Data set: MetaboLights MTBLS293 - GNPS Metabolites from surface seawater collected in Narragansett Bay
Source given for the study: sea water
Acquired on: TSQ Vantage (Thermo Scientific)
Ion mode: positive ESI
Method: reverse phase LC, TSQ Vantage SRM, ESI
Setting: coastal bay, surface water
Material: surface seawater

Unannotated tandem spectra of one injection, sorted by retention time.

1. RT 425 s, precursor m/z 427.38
269.04=100
286.78=45
129.00=22
393.60=16
287.33=11
336.98=11
268.52=9
409.05=6
410.60=3

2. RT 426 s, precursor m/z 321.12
303.08=100
260.91=97
156.07=97
275.09=46
279.89=41
236.79=22
198.06=20
298.07=14
290.11=14
312.11=13
149.03=12
315.93=12
195.31=10
264.24=8
284.80=8
264.90=6
191.11=5
266.86=4
320.91=4
207.46=4
209.04=3

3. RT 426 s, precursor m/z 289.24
270.83=100
188.95=62
157.06=46
217.00=46
221.07=43
271.36=43
256.38=42
158.04=36
243.06=36
145.03=28
261.46=24
272.11=20
247.75=20
265.65=18
172.00=18
289.42=17
205.11=17
229.13=12
232.20=12
230.15=11
226.97=10
108.08=9
144.36=9
194.99=9
253.16=8
147.25=8
187.01=8
133.24=7
204.12=7
172.83=7
101.00=6
254.28=5
177.03=5
170.70=4
108.79=4
103.12=4

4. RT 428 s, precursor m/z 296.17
250.99=100
233.00=66
254.91=22
281.12=12
261.12=6
259.95=4
277.85=4
177.26=3
246.99=3
287.10=3

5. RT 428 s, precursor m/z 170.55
88.95=100
151.99=21
152.97=20
71.87=14
111.03=5
124.03=4
142.04=4
128.94=4
143.10=4
155.05=4
109.94=3

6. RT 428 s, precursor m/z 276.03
234.85=100
258.12=34
252.72=22
233.83=21
276.15=16
257.22=14
244.10=12
246.62=11
232.08=11
240.26=11
259.14=9
232.96=8
249.36=6
119.91=6
172.93=6
216.14=6
174.82=6
266.84=5
204.90=5
199.86=5
229.74=4
240.87=4
255.80=4
113.99=4
192.11=3

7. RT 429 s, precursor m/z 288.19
156.93=100
129.03=21
270.15=19
246.95=10
132.01=10
198.59=9
198.02=7
243.24=7
278.92=6
288.22=5
225.18=5
170.96=5
221.01=4

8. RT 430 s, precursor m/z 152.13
134.98=100
131.30=87
110.89=38
151.97=37
107.88=32
134.00=27
140.24=24
123.92=23
139.73=14
109.99=13
125.13=12
106.86=11
96.03=9
111.91=8
89.99=7
108.98=7
148.42=5
89.05=4
139.19=4
125.99=4
132.04=3
128.03=3

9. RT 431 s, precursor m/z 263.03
216.95=100
234.67=10
244.98=10
220.90=6
115.94=4
164.04=3

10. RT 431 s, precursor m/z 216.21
198.05=100
175.00=96
199.10=61
171.11=50
216.00=31
170.09=19
188.29=15
142.04=14
173.12=13
192.90=11
175.81=10
165.97=10
195.06=9
174.03=9
156.97=9
181.22=8
121.14=8
99.84=7
159.90=7
189.23=6
156.32=6
184.03=6
152.66=5
128.96=5
80.88=5
132.02=4
133.08=4
111.11=4
158.03=3
141.03=3

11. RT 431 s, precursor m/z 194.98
153.87=100
177.07=20
135.00=10
132.94=9
88.87=8
153.03=5
138.03=5
166.95=4
166.09=3
195.06=3

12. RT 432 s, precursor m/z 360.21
341.99=100
229.10=17
245.00=15
324.07=14
243.27=13
132.08=13
351.16=10
319.01=9
300.23=7
345.24=7
268.40=6
338.08=6
181.12=5
264.07=5
325.25=5
328.72=4
154.92=4
196.92=4
322.24=3
336.50=3

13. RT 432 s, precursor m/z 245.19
85.98=100
86.95=81
228.31=19
229.21=19
200.06=18
237.37=7
209.88=7
201.04=6
204.92=5
132.07=5

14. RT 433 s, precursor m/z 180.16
162.97=100
180.14=88
89.96=59
109.99=34
87.99=33
138.98=33
95.08=32
152.19=26
167.95=22
134.04=22
159.42=21
153.09=20
161.01=20
158.77=19
162.18=18
118.93=16
121.15=14
122.03=12
175.11=8
72.95=8
136.87=8
157.03=7
140.11=6
67.88=5
97.47=4
138.42=3
108.92=3

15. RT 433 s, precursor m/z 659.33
641.34=100
553.13=63
569.93=31
642.42=26
641.89=23
618.17=23
455.05=18
542.15=18
552.53=17
440.30=17
527.34=14
507.06=13
615.48=10
610.40=10
433.19=9
328.84=8
605.29=8
238.91=7
596.41=7
525.07=7
432.21=7
457.42=6
488.27=5
359.19=4

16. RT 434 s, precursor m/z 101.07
59.88=100
58.89=29
82.97=22
73.94=6
83.91=5
55.92=4
54.98=4
72.85=3

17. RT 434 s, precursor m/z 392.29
148.94=100
149.96=62
279.98=41
166.95=32
261.61=25
168.10=14
279.05=14
245.11=9
277.06=6
307.87=5
334.53=4
319.20=4
383.66=3
351.13=3

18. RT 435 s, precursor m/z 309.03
291.11=100
262.94=82
267.96=63
299.96=48
226.94=27
276.21=23
300.75=23
272.68=22
288.28=20
290.23=19
212.00=13
277.23=13
270.74=11
228.48=10
308.98=10
213.26=10
151.94=9
248.29=8
250.26=8
192.26=8
253.79=8
251.08=8
265.29=7
292.43=6
217.37=6
307.08=5
291.71=5
245.29=5
147.24=5
153.30=5
229.17=4
285.28=4
235.28=3

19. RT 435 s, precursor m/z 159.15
113.92=100
140.95=60
117.88=47
159.14=36
96.93=30
116.78=28
138.46=13
106.97=12
90.93=8
113.10=7
115.94=7
126.99=7
142.09=6
147.24=5
72.01=5
64.83=5
130.89=5
137.92=4
114.92=3

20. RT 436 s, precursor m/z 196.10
161.01=100
154.82=66
178.08=40
178.97=35
196.15=29
153.79=16
175.40=13
137.07=12
133.07=11
80.98=11
187.10=9
168.03=7
89.06=6
96.95=6
121.15=6
152.99=6
150.81=6
136.13=5
83.95=5
119.03=4
133.99=4
95.18=4
152.15=3
149.97=3
187.66=3
160.08=3

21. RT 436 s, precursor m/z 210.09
210.01=100
181.98=99
193.12=18
168.91=15
192.03=15
183.07=10
181.11=10
180.02=8
194.12=6
154.18=6
189.15=4
165.18=4

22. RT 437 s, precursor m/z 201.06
182.99=100
154.88=32
159.91=28
114.06=13
158.92=10
128.91=10
155.88=8
164.98=7
95.05=7
200.68=7
173.06=6
183.92=6
149.88=6
110.97=6
191.56=6
80.90=6
141.06=6
168.82=6
97.22=5
164.25=4
68.99=4
201.20=4
153.07=4
69.70=4
163.19=4
107.16=3
76.98=3
144.96=3
154.07=3
122.87=3
122.07=3

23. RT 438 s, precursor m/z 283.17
132.98=100
176.92=84
88.92=47
195.02=21
265.14=19
239.04=13
221.11=8
283.18=4
134.09=4

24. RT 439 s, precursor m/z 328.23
284.08=100
283.23=30
120.00=27
182.05=16

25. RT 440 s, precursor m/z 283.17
239.10=100
178.11=14
132.96=13
88.88=8
177.01=8
267.10=7
89.78=6
212.05=6
134.04=6
196.13=4
266.09=4
194.97=4
231.31=3

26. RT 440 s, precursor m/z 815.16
815.05=100
706.46=32
796.93=30
275.10=30
727.21=12
553.20=10
313.12=9

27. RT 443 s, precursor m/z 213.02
166.83=100
195.01=56
171.94=17
177.21=16
181.10=14
169.94=11
171.18=11
194.11=10
192.02=10
88.03=9
153.25=8
213.11=7
168.08=6
157.10=5
196.03=5
80.92=4
200.75=3

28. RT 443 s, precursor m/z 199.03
199.16=100
157.91=63
82.96=50
96.96=47
106.93=31
189.48=27
94.97=26
120.99=24
68.91=23
111.02=22
80.94=21
100.07=19
181.17=19
93.05=17
114.05=16
163.08=15
78.93=15
128.01=12
124.98=12
190.13=10
180.06=9
70.98=8
86.05=8
156.21=8
83.90=8
66.88=7
135.08=7
71.93=7
108.98=7
122.99=6
95.93=5
129.08=5
84.98=5
107.97=5
122.08=4
70.00=4

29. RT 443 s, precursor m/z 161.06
120.88=100
121.86=20
90.94=10
119.85=9
107.06=5
144.92=4
138.81=4

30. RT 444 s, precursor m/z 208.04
166.91=100
190.03=42
149.11=41
184.89=40
208.11=33
191.07=31
165.89=25
151.97=21
199.16=19
189.12=18
187.06=11
160.98=9
165.14=8
176.17=7
180.22=7
150.17=7
180.96=6
96.95=6
124.03=6
173.23=6
187.73=5
176.92=5
119.07=4
148.23=4
178.16=4
163.94=4

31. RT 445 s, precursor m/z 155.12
155.08=100
72.93=44
137.09=42
108.92=19
113.80=14
133.97=13
94.92=9
126.92=8
110.98=7
145.70=5
96.96=4
143.08=3
113.06=3
111.98=3
128.05=2
92.98=2
123.98=2
134.60=2
84.98=2
121.23=2
99.08=1

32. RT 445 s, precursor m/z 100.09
83.01=100
78.44=51
71.99=43
58.97=34
81.99=26
57.96=23
100.26=21
72.94=16
84.87=5
56.97=4

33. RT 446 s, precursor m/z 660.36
543.24=100
525.16=76
642.11=32
507.05=16
650.70=12
588.11=11
624.04=11
514.23=7
459.09=6
579.12=5
436.41=5
397.17=5
585.18=4
306.02=4
515.42=4
512.85=4
596.20=4
509.00=3
359.39=3
300.95=3

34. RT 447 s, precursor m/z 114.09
72.87=100
93.40=31
102.34=14
114.04=12
95.93=6
78.94=5

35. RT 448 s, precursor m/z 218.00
176.91=100
201.04=47
173.07=43
199.91=34
159.08=21
218.10=17
176.11=16
174.80=15
155.00=15
209.50=12
116.99=10
189.01=8
111.03=8
205.87=8
175.48=8
126.17=8
172.04=7
166.04=7
189.91=7
129.09=6
142.99=6
199.16=6
196.20=5
112.98=5
130.90=4
156.69=4
87.93=4
76.98=3
161.11=3
98.74=3
122.74=3
205.12=3
64.00=3
161.88=3

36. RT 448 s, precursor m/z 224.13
182.96=100
165.01=54
178.98=47
178.00=35
224.33=22
207.20=18
206.12=14
201.03=11
203.90=10
92.99=9
181.08=9
121.02=8
208.16=7
86.13=6
218.28=5
181.82=4
164.03=4
193.59=3

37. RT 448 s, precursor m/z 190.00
148.87=100
172.96=45
181.22=29
172.37=23
169.26=19
162.14=10
108.97=10
144.95=9
174.15=8
190.16=8
105.11=6
83.15=5
166.84=4
165.71=4
148.22=4

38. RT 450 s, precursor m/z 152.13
134.95=100
131.61=88
152.04=45
110.90=41
107.96=36
130.90=30
140.37=24
134.01=18
130.34=13
106.91=10
110.08=9
123.94=7
90.01=6
125.06=6
139.43=5
95.84=4
105.14=4

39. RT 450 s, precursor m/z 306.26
289.01=100
269.64=51
144.92=12
288.22=10
216.77=7
264.91=5
252.99=4

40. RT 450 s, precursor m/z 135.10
88.88=100
116.97=55
72.92=44
106.94=6
